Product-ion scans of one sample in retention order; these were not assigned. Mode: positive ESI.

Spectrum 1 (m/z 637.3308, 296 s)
343.168 [389], 344.177 [999], 345.179 [228], 469.260 [143], 470.263 [53], 512.243 [115], 513.245 [37], 637.328 [355]

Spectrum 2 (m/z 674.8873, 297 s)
120.081 [419], 133.086 [999], 137.057 [307], 155.068 [866], 177.112 [854], 180.102 [875], 201.116 [355], 243.128 [656], 261.131 [694], 287.145 [555], 305.156 [665], 331.178 [419], 345.146 [408], 347.174 [313], 349.183 [692], 393.214 [629], 394.212 [362], 437.237 [780], 481.265 [709], 525.292 [515], 653.347 [379], 673.323 [362]

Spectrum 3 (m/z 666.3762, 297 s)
111.045 [251], 114.106 [456], 126.093 [370], 133.084 [849], 137.058 [255], 155.071 [257], 177.112 [999], 180.101 [608], 181.101 [291], 283.175 [313], 305.158 [372], 349.183 [296], 371.232 [370], 393.212 [357], 403.158 [281], 437.237 [532], 481.263 [432], 525.290 [427], 526.293 [346], 569.320 [301], 613.345 [394], 664.263 [257]

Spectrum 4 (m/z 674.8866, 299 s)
111.044 [369], 120.083 [372], 133.086 [999], 137.059 [322], 144.074 [268], 155.070 [521], 166.086 [290], 175.100 [223], 177.111 [591], 180.102 [284], 181.105 [362], 243.125 [289], 261.129 [292], 275.176 [244], 283.177 [281], 287.140 [301], 306.195 [214], 327.209 [265], 393.203 [296], 481.266 [252], 525.298 [295], 569.307 [347]

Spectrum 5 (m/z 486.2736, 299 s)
138.092 [48], 164.076 [34], 168.067 [61], 178.097 [39], 180.102 [72], 182.089 [69], 196.108 [96], 343.177 [83], 344.178 [36], 345.145 [350], 346.145 [46], 349.140 [42], 359.197 [123], 360.198 [45], 361.189 [999], 362.192 [201], 363.195 [34], 484.287 [50], 486.272 [263]

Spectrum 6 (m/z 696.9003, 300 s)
95.050 [249], 120.078 [253], 133.086 [999], 151.037 [220], 155.069 [315], 166.086 [238], 168.100 [249], 177.111 [610], 180.102 [870], 181.101 [303], 221.137 [292], 261.130 [306], 287.145 [307], 305.158 [429], 305.185 [300], 313.107 [220], 349.185 [349], 393.216 [282], 437.241 [676], 481.265 [563], 525.291 [530], 569.326 [253]

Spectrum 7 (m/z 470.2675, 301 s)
110.071 [38], 126.092 [44], 152.071 [47], 156.077 [60], 166.086 [202], 178.087 [40], 180.102 [93], 271.144 [78], 272.150 [40], 285.160 [114], 286.161 [30], 343.167 [144], 344.175 [835], 345.182 [999], 346.184 [243], 347.188 [31], 468.250 [71], 470.267 [342]

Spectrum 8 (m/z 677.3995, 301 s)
91.050 [249], 123.054 [258], 131.070 [284], 133.086 [999], 151.092 [215], 155.070 [581], 162.094 [234], 166.082 [225], 177.114 [527], 180.103 [681], 227.112 [221], 283.173 [243], 287.155 [234], 300.093 [238], 305.182 [280], 319.167 [262], 330.114 [219], 375.136 [269], 376.115 [230], 415.196 [241], 431.174 [249], 446.180 [215]

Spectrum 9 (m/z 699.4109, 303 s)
111.045 [177], 113.060 [169], 126.091 [204], 133.086 [999], 134.087 [152], 137.058 [126], 142.085 [276], 166.085 [149], 175.098 [188], 177.113 [672], 178.118 [126], 180.102 [299], 229.153 [238], 239.147 [157], 243.123 [271], 277.118 [126], 287.149 [195], 342.243 [155], 375.199 [164], 455.325 [216], 463.260 [153], 697.349 [156]

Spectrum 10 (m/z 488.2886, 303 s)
110.072 [87], 168.100 [93], 178.097 [230], 179.101 [36], 180.102 [98], 184.109 [61], 196.109 [999], 197.111 [107], 345.146 [77], 488.290 [199]

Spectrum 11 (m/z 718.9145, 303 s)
111.045 [267], 120.084 [234], 133.086 [999], 155.071 [556], 157.083 [244], 177.112 [583], 180.101 [658], 217.103 [267], 243.126 [478], 305.160 [244], 327.206 [341], 331.173 [228], 336.145 [238], 349.185 [427], 393.210 [449], 437.244 [275], 438.241 [266], 459.219 [286], 481.268 [474], 525.291 [447], 569.307 [325], 592.297 [252]

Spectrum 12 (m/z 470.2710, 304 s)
126.092 [59], 166.087 [137], 180.103 [67], 194.082 [31], 272.152 [35], 285.161 [58], 303.171 [34], 344.175 [80], 345.186 [999], 346.187 [279], 347.189 [41], 470.270 [569]

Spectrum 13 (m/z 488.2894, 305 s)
110.073 [94], 133.086 [34], 138.090 [44], 168.101 [59], 178.097 [345], 179.100 [42], 180.102 [253], 181.104 [40], 184.110 [65], 196.108 [999], 197.110 [143], 198.109 [31], 345.143 [154], 346.143 [83], 347.150 [32], 361.188 [34], 488.291 [122]

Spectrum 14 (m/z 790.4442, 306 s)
345.184 [129], 470.269 [999], 471.270 [328], 472.273 [64]

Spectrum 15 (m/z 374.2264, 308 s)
109.068 [217], 122.061 [244], 124.078 [283], 126.092 [739], 141.052 [225], 166.085 [306], 167.093 [289], 180.104 [742], 192.104 [788], 193.110 [394], 211.118 [238], 212.125 [291], 225.149 [215], 227.113 [228], 231.151 [282], 241.132 [225], 252.130 [209], 256.090 [276], 262.141 [225], 290.160 [999], 303.169 [329], 310.149 [207]

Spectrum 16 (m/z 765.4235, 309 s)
111.044 [175], 133.086 [389], 134.090 [122], 146.096 [130], 155.072 [260], 166.086 [128], 168.102 [138], 177.115 [227], 180.102 [317], 259.104 [152], 287.149 [131], 393.210 [132], 437.236 [215], 481.270 [138], 525.282 [212], 569.321 [123], 593.310 [150], 762.415 [219], 762.913 [141], 763.337 [144], 763.418 [200], 765.425 [999]

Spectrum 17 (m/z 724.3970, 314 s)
126.094 [23], 180.103 [59], 181.105 [32], 303.172 [39], 307.130 [50], 309.147 [57], 345.182 [29], 470.268 [23], 472.211 [24], 473.213 [53], 474.228 [360], 475.230 [128], 599.312 [753], 600.316 [225], 601.316 [73], 722.375 [26], 724.396 [999]

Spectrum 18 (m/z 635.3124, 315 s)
343.131 [299], 344.134 [54], 510.227 [999], 511.229 [309], 512.232 [57], 635.312 [357]

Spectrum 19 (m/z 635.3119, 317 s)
343.131 [304], 344.134 [70], 344.169 [55], 450.202 [31], 510.227 [999], 511.229 [340], 512.233 [69], 513.229 [34], 635.311 [288]

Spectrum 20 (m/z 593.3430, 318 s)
271.146 [34], 285.162 [32], 343.170 [866], 344.179 [999], 345.180 [386], 346.183 [45], 468.254 [343], 469.261 [329], 470.266 [100], 593.342 [426]

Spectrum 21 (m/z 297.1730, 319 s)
110.061 [188], 124.077 [190], 125.083 [118], 126.092 [179], 136.076 [266], 164.072 [290], 166.086 [256], 178.086 [72], 180.103 [196], 211.125 [489], 212.129 [265], 213.137 [94], 225.140 [262], 226.146 [114], 269.129 [213], 270.137 [212], 271.146 [339], 272.150 [112], 283.147 [236], 284.151 [78], 285.162 [999], 286.165 [180]

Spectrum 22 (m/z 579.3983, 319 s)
145.050 [216], 147.119 [196], 161.131 [623], 162.134 [233], 166.084 [209], 168.103 [250], 180.104 [461], 203.137 [188], 255.216 [683], 273.224 [999], 274.228 [626], 286.084 [316], 288.140 [179], 300.185 [305], 329.189 [325], 330.192 [218], 357.214 [182], 426.271 [213], 456.243 [190], 561.278 [184], 561.403 [261], 577.354 [248]

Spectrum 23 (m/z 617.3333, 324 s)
130.066 [141], 134.093 [99], 148.072 [155], 180.102 [184], 190.084 [259], 202.084 [460], 281.162 [195], 298.144 [95], 315.170 [421], 323.177 [103], 327.170 [369], 345.186 [157], 367.161 [234], 401.141 [119], 448.262 [104], 470.269 [107], 490.260 [99], 492.250 [956], 493.257 [352], 595.370 [141], 596.359 [130], 617.333 [999]

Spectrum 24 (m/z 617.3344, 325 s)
130.066 [144], 148.076 [186], 155.067 [148], 166.088 [162], 168.106 [175], 180.102 [310], 190.088 [222], 195.115 [140], 202.083 [306], 273.067 [146], 311.130 [154], 312.129 [145], 315.168 [519], 323.169 [178], 327.171 [273], 367.166 [326], 470.265 [145], 490.222 [176], 492.250 [457], 493.252 [262], 615.322 [143], 617.335 [999]

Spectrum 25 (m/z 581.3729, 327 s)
152.107 [126], 164.097 [98], 166.088 [181], 168.104 [137], 179.058 [105], 180.104 [361], 181.104 [96], 209.127 [108], 256.224 [134], 273.218 [172], 287.140 [117], 289.193 [115], 293.187 [100], 316.170 [108], 331.201 [497], 399.154 [104], 456.284 [999], 457.292 [258], 501.181 [109], 579.242 [106], 579.352 [160], 581.369 [618]

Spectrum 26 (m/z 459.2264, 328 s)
110.068 [266], 120.075 [287], 126.090 [297], 146.092 [999], 151.118 [193], 161.133 [264], 166.083 [212], 168.104 [473], 180.102 [916], 229.086 [238], 232.110 [678], 274.118 [627], 288.124 [242], 288.161 [188], 292.131 [560], 293.129 [191], 297.124 [196], 303.168 [204], 317.188 [183], 334.148 [206], 440.324 [282], 441.321 [206]

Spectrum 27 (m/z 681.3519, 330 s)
126.093 [211], 168.101 [255], 180.101 [344], 220.096 [159], 275.170 [291], 293.183 [241], 359.196 [518], 362.135 [161], 387.156 [271], 413.164 [250], 478.217 [158], 484.282 [999], 485.295 [193], 514.186 [160], 538.258 [185], 539.260 [206], 554.238 [180], 556.282 [244], 560.232 [196], 609.367 [659], 610.373 [513], 611.373 [178]

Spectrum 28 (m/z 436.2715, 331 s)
97.103 [43], 108.083 [42], 123.056 [58], 124.040 [999], 125.044 [80], 125.095 [52], 126.092 [72], 127.049 [165], 136.110 [40], 146.063 [42], 164.067 [69], 165.064 [40], 168.103 [49], 171.103 [75], 180.103 [144], 233.169 [41], 246.152 [44], 248.094 [41], 275.186 [45], 308.136 [45], 334.124 [41], 436.268 [47]

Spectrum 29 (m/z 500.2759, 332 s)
120.084 [229], 126.092 [303], 144.078 [250], 152.072 [318], 166.086 [657], 168.102 [444], 170.056 [260], 180.103 [999], 187.113 [254], 194.077 [248], 206.112 [260], 210.116 [322], 233.092 [295], 265.058 [229], 297.121 [285], 303.168 [266], 315.085 [235], 333.152 [334], 375.159 [487], 376.154 [339], 498.185 [310], 498.270 [233]

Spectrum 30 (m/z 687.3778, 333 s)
128.104 [109], 129.102 [113], 168.101 [92], 173.130 [489], 180.102 [209], 186.119 [100], 217.134 [172], 245.131 [134], 261.153 [87], 270.115 [158], 298.175 [100], 303.168 [90], 326.176 [88], 420.262 [90], 436.201 [109], 437.208 [359], 523.263 [94], 560.222 [175], 562.291 [969], 563.293 [234], 564.295 [177], 687.378 [999]

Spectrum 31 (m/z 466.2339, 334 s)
108.077 [98], 120.077 [72], 171.122 [78], 180.102 [222], 181.109 [73], 211.146 [83], 213.132 [62], 299.140 [972], 300.144 [223], 303.165 [65], 325.157 [61], 337.209 [65], 343.165 [69], 345.186 [84], 378.187 [106], 392.199 [64], 393.211 [69], 406.213 [249], 407.221 [154], 449.186 [81], 464.292 [82], 466.237 [999]

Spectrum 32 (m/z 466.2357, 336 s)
119.087 [168], 131.084 [262], 139.052 [159], 149.100 [166], 160.077 [174], 163.112 [176], 168.101 [228], 180.104 [599], 187.082 [156], 191.112 [175], 209.128 [192], 227.140 [166], 256.146 [159], 289.125 [152], 290.105 [164], 292.188 [152], 299.141 [958], 300.145 [346], 345.146 [172], 406.221 [256], 464.228 [236], 466.237 [999]

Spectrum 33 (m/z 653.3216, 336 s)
108.084 [108], 120.079 [87], 126.092 [145], 141.052 [83], 150.094 [89], 161.138 [108], 166.086 [101], 168.102 [128], 180.103 [999], 181.107 [259], 188.071 [113], 218.079 [78], 301.151 [83], 305.189 [127], 344.174 [80], 345.144 [380], 346.147 [138], 349.144 [170], 350.131 [77], 470.330 [78], 477.197 [88], 528.226 [82]

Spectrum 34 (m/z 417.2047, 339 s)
126.093 [113], 133.092 [43], 134.096 [47], 176.105 [41], 180.101 [147], 193.112 [42], 204.104 [47], 218.083 [108], 219.085 [54], 220.093 [74], 232.098 [357], 233.102 [76], 236.130 [42], 264.123 [75], 274.110 [106], 275.115 [39], 291.106 [40], 292.119 [999], 293.123 [133], 294.130 [69], 295.144 [72], 417.204 [116]

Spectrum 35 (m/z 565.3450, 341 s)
166.086 [70], 180.102 [290], 255.150 [209], 287.175 [153], 288.181 [66], 299.175 [73], 315.172 [999], 316.177 [179], 317.174 [76], 408.228 [99], 412.261 [268], 413.263 [89], 422.244 [875], 423.250 [363], 424.256 [117], 425.264 [77], 440.255 [176], 441.266 [304], 442.262 [120], 547.334 [176], 548.334 [112], 563.358 [90]

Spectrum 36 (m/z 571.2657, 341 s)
116.069 [287], 120.079 [270], 126.094 [402], 141.059 [311], 155.071 [549], 159.066 [313], 162.112 [268], 163.109 [300], 168.102 [474], 180.104 [999], 181.106 [364], 213.088 [396], 263.078 [388], 275.176 [354], 282.123 [292], 288.199 [295], 291.090 [257], 368.164 [281], 445.242 [338], 490.167 [287], 510.296 [265], 569.232 [260]

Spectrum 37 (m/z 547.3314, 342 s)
126.090 [46], 180.102 [85], 225.139 [53], 239.155 [35], 255.151 [58], 271.145 [79], 272.153 [400], 273.157 [40], 297.161 [448], 298.169 [999], 299.172 [286], 300.175 [30], 303.174 [37], 379.201 [34], 420.229 [45], 422.247 [670], 423.250 [253], 424.254 [63], 545.316 [48], 547.330 [499]

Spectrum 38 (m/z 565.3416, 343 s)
126.093 [94], 166.089 [105], 180.101 [186], 181.103 [101], 240.127 [100], 255.149 [223], 271.143 [99], 287.216 [98], 300.179 [192], 315.171 [560], 316.176 [156], 318.163 [89], 353.257 [101], 422.245 [999], 423.252 [627], 424.258 [401], 440.255 [176], 441.269 [228], 535.194 [90], 547.330 [304], 548.329 [161], 563.347 [165]

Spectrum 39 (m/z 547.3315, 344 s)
126.090 [59], 180.101 [79], 213.137 [45], 225.138 [100], 239.149 [46], 255.148 [60], 257.129 [37], 271.148 [66], 272.152 [247], 273.155 [90], 297.159 [373], 298.168 [999], 299.172 [241], 300.175 [46], 301.179 [35], 305.185 [37], 420.225 [39], 422.246 [651], 423.248 [204], 424.254 [99], 545.312 [61], 547.333 [421]

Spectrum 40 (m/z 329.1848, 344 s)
108.080 [80], 122.100 [70], 133.110 [77], 148.073 [229], 150.109 [68], 174.074 [81], 178.057 [66], 179.114 [72], 183.122 [81], 193.081 [68], 194.088 [78], 194.163 [76], 203.146 [73], 204.092 [116], 210.064 [75], 220.066 [85], 221.062 [66], 253.090 [68], 254.078 [97], 258.088 [70], 301.147 [88], 329.184 [999]

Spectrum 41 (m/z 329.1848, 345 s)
105.073 [148], 120.097 [83], 121.101 [72], 122.096 [93], 123.023 [76], 126.026 [76], 148.073 [101], 149.003 [82], 149.091 [108], 163.088 [74], 174.139 [73], 187.143 [117], 200.131 [77], 201.141 [124], 204.097 [85], 220.067 [117], 228.150 [89], 255.222 [79], 266.152 [75], 294.072 [77], 320.158 [79], 329.185 [999]

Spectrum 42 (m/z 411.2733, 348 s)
105.068 [88], 148.078 [83], 152.109 [130], 168.105 [149], 171.088 [94], 180.103 [149], 196.048 [92], 213.081 [77], 241.128 [89], 273.041 [92], 286.140 [85], 291.138 [80], 308.216 [157], 309.226 [111], 310.240 [115], 344.178 [73], 345.186 [72], 352.259 [118], 364.158 [72], 393.270 [103], 409.268 [249], 411.275 [999]

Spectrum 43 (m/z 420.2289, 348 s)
108.079 [91], 110.072 [96], 126.089 [137], 133.101 [83], 160.077 [83], 164.070 [137], 168.103 [108], 180.102 [138], 208.062 [83], 267.224 [86], 290.128 [83], 294.138 [185], 295.145 [999], 296.146 [183], 303.165 [100], 307.133 [93], 311.128 [87], 317.151 [83], 329.159 [104], 345.177 [137], 357.217 [100], 375.142 [124]

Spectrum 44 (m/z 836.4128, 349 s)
129.104 [41], 141.051 [26], 155.070 [104], 180.102 [65], 191.090 [32], 199.095 [25], 213.115 [31], 277.104 [24], 343.158 [31], 375.157 [70], 470.256 [28], 500.244 [27], 534.281 [23], 586.245 [26], 587.234 [35], 593.298 [24], 595.347 [30], 711.324 [130], 712.329 [46], 792.398 [28], 834.397 [32], 836.414 [999]

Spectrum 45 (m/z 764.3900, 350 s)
155.071 [52], 168.099 [30], 173.082 [27], 180.104 [73], 301.160 [25], 303.134 [52], 303.167 [46], 343.164 [31], 347.124 [46], 347.176 [38], 439.190 [50], 440.193 [28], 512.208 [29], 514.220 [29], 521.282 [29], 565.273 [55], 638.293 [23], 639.308 [205], 640.311 [83], 720.413 [24], 762.372 [84], 764.390 [999]

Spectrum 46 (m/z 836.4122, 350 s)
99.045 [56], 120.082 [58], 153.091 [60], 155.072 [144], 173.080 [80], 180.102 [191], 205.105 [73], 213.114 [62], 293.189 [67], 294.189 [65], 375.153 [56], 420.224 [70], 450.107 [60], 468.258 [67], 500.249 [131], 534.278 [87], 564.280 [90], 595.353 [76], 596.348 [77], 667.316 [63], 711.335 [155], 836.416 [999]

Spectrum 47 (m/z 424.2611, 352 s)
225.139 [89], 226.145 [42], 227.152 [62], 241.169 [84], 256.122 [32], 285.162 [242], 286.165 [73], 299.175 [161], 300.184 [999], 301.187 [255], 424.261 [97]

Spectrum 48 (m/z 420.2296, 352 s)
126.092 [109], 135.077 [87], 167.103 [151], 180.102 [83], 212.134 [98], 215.181 [118], 225.140 [165], 227.154 [93], 233.102 [95], 236.125 [84], 253.047 [120], 268.182 [90], 272.106 [87], 280.097 [96], 283.128 [83], 285.158 [295], 295.144 [999], 296.148 [281], 299.177 [117], 300.184 [732], 372.221 [88], 420.232 [82]

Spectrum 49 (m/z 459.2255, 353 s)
107.050 [276], 121.064 [132], 124.072 [132], 131.088 [185], 150.089 [145], 163.110 [131], 165.070 [159], 168.099 [174], 180.106 [361], 187.086 [190], 200.087 [134], 227.069 [132], 239.071 [150], 241.080 [150], 243.067 [137], 261.114 [173], 274.118 [275], 280.104 [151], 316.130 [190], 334.138 [999], 335.143 [261], 336.143 [142]

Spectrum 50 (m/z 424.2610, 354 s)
108.079 [103], 133.104 [91], 166.089 [163], 168.105 [111], 180.100 [210], 225.140 [207], 226.144 [106], 237.157 [75], 239.067 [70], 239.124 [70], 241.171 [84], 256.126 [72], 265.129 [72], 285.161 [177], 286.167 [116], 299.168 [153], 300.183 [999], 301.188 [316], 301.243 [73], 343.167 [80], 351.235 [76], 424.267 [102]

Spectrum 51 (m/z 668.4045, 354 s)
127.044 [251], 150.093 [261], 155.071 [239], 168.102 [229], 180.102 [999], 216.106 [411], 233.130 [702], 293.185 [365], 303.168 [255], 313.131 [241], 334.209 [331], 358.208 [437], 395.124 [241], 470.257 [333], 478.214 [231], 508.278 [293], 584.270 [223], 595.350 [343], 596.356 [259], 650.396 [508], 651.394 [249], 666.367 [223]

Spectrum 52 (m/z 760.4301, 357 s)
113.061 [99], 126.093 [98], 155.070 [349], 173.077 [185], 180.099 [432], 181.107 [132], 215.139 [126], 217.097 [96], 283.146 [102], 343.166 [236], 355.264 [118], 356.271 [102], 390.298 [208], 391.300 [109], 396.168 [110], 468.251 [161], 470.259 [169], 595.356 [115], 635.342 [162], 637.340 [104], 730.380 [97], 760.428 [999]

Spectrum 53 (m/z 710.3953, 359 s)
126.092 [73], 155.071 [59], 180.102 [158], 181.105 [50], 293.132 [87], 343.169 [51], 344.170 [55], 399.196 [48], 409.172 [55], 458.267 [211], 459.264 [82], 460.222 [99], 470.271 [53], 583.353 [294], 584.360 [100], 585.312 [327], 586.317 [189], 593.333 [48], 595.356 [65], 707.395 [56], 708.437 [290], 710.396 [999]

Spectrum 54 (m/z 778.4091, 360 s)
155.070 [103], 167.038 [38], 180.104 [75], 246.116 [36], 303.180 [39], 317.150 [165], 343.169 [116], 344.172 [48], 361.140 [63], 439.188 [81], 470.270 [39], 528.224 [46], 536.291 [37], 564.273 [66], 595.355 [64], 653.319 [210], 654.329 [55], 655.320 [37], 701.268 [33], 775.423 [39], 776.394 [80], 778.408 [999]

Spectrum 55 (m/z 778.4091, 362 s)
155.069 [414], 168.101 [157], 173.079 [252], 180.103 [533], 286.142 [244], 287.146 [185], 303.172 [540], 304.173 [258], 343.169 [337], 344.175 [288], 345.185 [187], 411.228 [436], 439.186 [168], 470.270 [190], 484.193 [173], 508.253 [180], 595.352 [195], 596.344 [184], 653.313 [249], 654.325 [166], 776.405 [228], 778.412 [999]

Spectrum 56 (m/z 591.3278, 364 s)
299.143 [505], 300.145 [97], 406.217 [38], 466.241 [999], 467.242 [442], 468.245 [59], 591.325 [270]

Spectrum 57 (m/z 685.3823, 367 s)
126.090 [155], 168.103 [82], 180.103 [233], 192.101 [121], 205.102 [81], 232.099 [253], 250.107 [494], 266.102 [97], 268.120 [999], 269.125 [284], 293.188 [186], 303.169 [90], 317.183 [84], 333.181 [345], 335.197 [100], 357.184 [141], 375.193 [205], 393.203 [376], 506.266 [121], 595.354 [107], 631.350 [85], 632.363 [101]

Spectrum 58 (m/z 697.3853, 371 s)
126.091 [172], 148.113 [152], 180.101 [129], 190.122 [345], 208.134 [700], 209.137 [102], 218.118 [643], 219.121 [146], 236.128 [77], 273.200 [112], 280.118 [643], 281.120 [81], 303.173 [709], 304.173 [195], 315.210 [124], 333.219 [999], 334.220 [243], 345.180 [91], 470.269 [267], 471.273 [109], 595.354 [308], 596.355 [114]

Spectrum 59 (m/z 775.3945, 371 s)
155.070 [312], 180.104 [423], 269.129 [136], 286.143 [811], 287.151 [241], 293.199 [130], 296.129 [999], 297.129 [254], 303.173 [617], 305.184 [157], 340.122 [197], 343.166 [138], 358.124 [125], 394.232 [146], 411.229 [733], 412.231 [370], 470.264 [386], 471.275 [149], 508.217 [154], 595.355 [567], 596.355 [169], 758.410 [126]

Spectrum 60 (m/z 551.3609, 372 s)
122.099 [71], 126.092 [88], 136.114 [47], 166.084 [72], 168.101 [78], 180.103 [164], 194.119 [43], 299.176 [522], 300.183 [990], 301.148 [43], 301.191 [774], 302.196 [113], 303.194 [69], 328.175 [47], 424.266 [160], 425.269 [228], 426.276 [999], 427.281 [302], 429.262 [44], 534.346 [52], 549.349 [261], 551.364 [517]

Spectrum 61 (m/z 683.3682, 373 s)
126.092 [79], 168.103 [73], 176.108 [66], 180.103 [62], 194.118 [392], 204.102 [218], 220.097 [165], 232.096 [71], 250.107 [62], 266.103 [999], 267.107 [121], 268.117 [266], 293.188 [114], 303.171 [377], 304.173 [67], 319.203 [239], 333.182 [104], 391.186 [153], 393.203 [108], 470.269 [81], 595.351 [63], 631.354 [61]

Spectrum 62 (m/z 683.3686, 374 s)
126.092 [62], 168.101 [87], 176.108 [54], 194.118 [403], 195.120 [43], 204.102 [266], 220.096 [159], 248.093 [44], 250.108 [41], 266.103 [999], 267.106 [168], 268.117 [88], 293.186 [92], 303.171 [309], 304.174 [76], 319.202 [190], 320.206 [47], 329.187 [58], 345.183 [49], 391.188 [127], 470.270 [50], 595.350 [53]

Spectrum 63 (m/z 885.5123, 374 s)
155.071 [86], 180.101 [100], 343.166 [104], 344.167 [40], 464.225 [40], 466.231 [85], 468.249 [48], 517.304 [40], 589.306 [62], 590.301 [88], 591.319 [148], 592.321 [89], 593.333 [46], 758.417 [50], 759.418 [59], 760.426 [132], 761.433 [55], 762.437 [52], 881.480 [53], 882.474 [56], 883.499 [350], 885.516 [999]

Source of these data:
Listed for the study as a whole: Homo sapiens, Rattus norvegicus
MS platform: maXis
Preparation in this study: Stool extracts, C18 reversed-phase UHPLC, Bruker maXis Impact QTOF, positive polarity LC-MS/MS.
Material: stool
Method: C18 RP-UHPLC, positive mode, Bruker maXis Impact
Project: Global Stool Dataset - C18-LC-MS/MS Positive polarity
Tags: Stool
